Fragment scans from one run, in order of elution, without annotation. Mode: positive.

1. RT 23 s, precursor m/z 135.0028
mass_to_charge = { 62.9822,72.9809,135.0027 };
rel_int = { 150,28,999 };

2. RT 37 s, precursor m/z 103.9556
mass_to_charge = { 60.0814,62.9297,103.9557 };
rel_int = { 66,999,31 };

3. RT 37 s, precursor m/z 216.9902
mass_to_charge = { 62.9297,193.9983,216.9915 };
rel_int = { 78,467,999 };

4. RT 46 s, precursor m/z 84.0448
mass_to_charge = { 56.0502,84.0448 };
rel_int = { 214,999 };

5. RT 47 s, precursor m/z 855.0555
mass_to_charge = { 231.0056,249.0160,439.0222,454.9975,647.0391 };
rel_int = { 999,19,824,15,119 };

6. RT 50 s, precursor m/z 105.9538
mass_to_charge = { 60.0450,64.9278,82.9381,88.0396,105.9540 };
rel_int = { 101,999,12,11,28 };

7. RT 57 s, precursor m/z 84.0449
mass_to_charge = { 56.0502,67.0548,84.0448 };
rel_int = { 245,6,999 };

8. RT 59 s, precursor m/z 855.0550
mass_to_charge = { 231.0056,249.0163,439.0221,647.0387 };
rel_int = { 999,21,825,115 };

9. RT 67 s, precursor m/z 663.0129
mass_to_charge = { 231.0057,246.9797,262.9537,439.0225,454.9963 };
rel_int = { 592,879,13,331,999 };

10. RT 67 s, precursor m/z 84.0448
mass_to_charge = { 55.0549,56.0502,67.0548,72.0284,84.0448 };
rel_int = { 8,254,9,14,999 };

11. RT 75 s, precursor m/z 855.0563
mass_to_charge = { 231.0056,249.0164,439.0221,466.9871,647.0377 };
rel_int = { 999,19,835,18,128 };

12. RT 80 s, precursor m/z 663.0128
mass_to_charge = { 84.0811,231.0058,233.0027,246.9795,354.0772,439.0219,454.9960,495.5683 };
rel_int = { 14,544,14,927,12,309,999,11 };

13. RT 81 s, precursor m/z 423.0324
mass_to_charge = { 62.9823,103.0133,114.0664,132.9870,147.0030,148.8498,156.9872,231.0056,236.9976 };
rel_int = { 16,67,20,384,28,15,13,587,999 };

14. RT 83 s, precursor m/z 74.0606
mass_to_charge = { 56.0502,57.0341,57.0453,57.0705,71.0297,71.5301,72.0284,74.0605 };
rel_int = { 392,198,26,16,31,12,7,999 };

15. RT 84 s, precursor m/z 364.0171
mass_to_charge = { 51.9407,105.0702,125.0419,151.0211,152.0564,153.0367,192.0231,300.0003,317.9848,341.0015 };
rel_int = { 468,165,136,66,199,499,102,76,999,743 };

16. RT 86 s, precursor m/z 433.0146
mass_to_charge = { 72.9375,90.9481,105.0703,246.9797,247.0278,263.0428,265.0403,276.9820,294.9918,317.0123 };
rel_int = { 25,30,92,999,42,51,177,167,25,111 };

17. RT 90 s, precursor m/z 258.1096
mass_to_charge = { 60.0814,71.0734,86.0968,98.9845,104.1072,124.9998,184.0730,258.1094 };
rel_int = { 86,17,179,28,999,218,91,289 };

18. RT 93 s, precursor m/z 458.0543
mass_to_charge = { 70.0065,125.0421,147.1125,153.0366,248.9777,249.9801,380.0941,435.0374,440.1152,453.0482 };
rel_int = { 87,148,88,280,125,110,94,999,104,347 };

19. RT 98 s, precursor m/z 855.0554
mass_to_charge = { 231.0056,249.0166,439.0222,647.0386 };
rel_int = { 999,18,913,132 };

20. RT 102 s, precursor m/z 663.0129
mass_to_charge = { 231.0058,246.9795,439.0224,454.9962 };
rel_int = { 459,870,328,999 };

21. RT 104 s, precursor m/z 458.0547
mass_to_charge = { 125.0418,153.0368,231.0055,246.9794,247.9835,248.9765,249.9785,417.0295,435.0381,453.0488 };
rel_int = { 58,90,23,25,30,116,108,69,999,340 };

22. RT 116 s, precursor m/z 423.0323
mass_to_charge = { 62.9824,70.0660,70.9422,103.0134,132.9872,214.0505,231.0056,236.9976,237.0334,255.0432 };
rel_int = { 55,18,30,87,424,17,555,999,33,18 };

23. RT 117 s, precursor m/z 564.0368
mass_to_charge = { 69.9740,69.9781,147.1124,169.9855,231.0057,232.0088,246.9806,295.0938,378.0019,439.0223 };
rel_int = { 55,28,15,999,954,69,14,14,599,473 };

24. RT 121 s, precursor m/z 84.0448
mass_to_charge = { 56.0501,72.0284,81.0335,84.0448 };
rel_int = { 221,30,5,999 };

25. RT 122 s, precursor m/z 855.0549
mass_to_charge = { 231.0057,249.0163,439.0222,647.0389 };
rel_int = { 999,16,855,116 };

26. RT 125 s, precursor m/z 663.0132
mass_to_charge = { 70.0326,231.0057,246.9794,262.9537,439.0221,454.9961 };
rel_int = { 30,491,824,11,344,999 };

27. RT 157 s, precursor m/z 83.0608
mass_to_charge = { 53.0394,55.0186,55.0549,56.0502,83.0608 };
rel_int = { 27,14,999,15,410 };

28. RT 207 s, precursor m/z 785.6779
mass_to_charge = { 57.0705,58.0658,62.0606,71.0860,86.0968,124.9997,184.0730,212.2367,230.2472,459.4872 };
rel_int = { 19,320,39,11,24,17,80,27,999,109 };

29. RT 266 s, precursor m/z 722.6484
mass_to_charge = { 57.0706,87.0444,89.0600,133.0858,177.1119,184.0730,239.1483,283.1743,327.2004,722.6487 };
rel_int = { 39,36,999,561,175,84,43,47,657,76 };

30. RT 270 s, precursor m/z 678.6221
mass_to_charge = { 57.0706,71.0860,89.0600,130.0861,133.0858,177.1118,195.1225,239.1486,283.1743,678.6225 };
rel_int = { 45,31,999,35,488,178,43,42,950,83 };

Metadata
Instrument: q-exactive plus
Sample: run type: pooled QC
Dataset: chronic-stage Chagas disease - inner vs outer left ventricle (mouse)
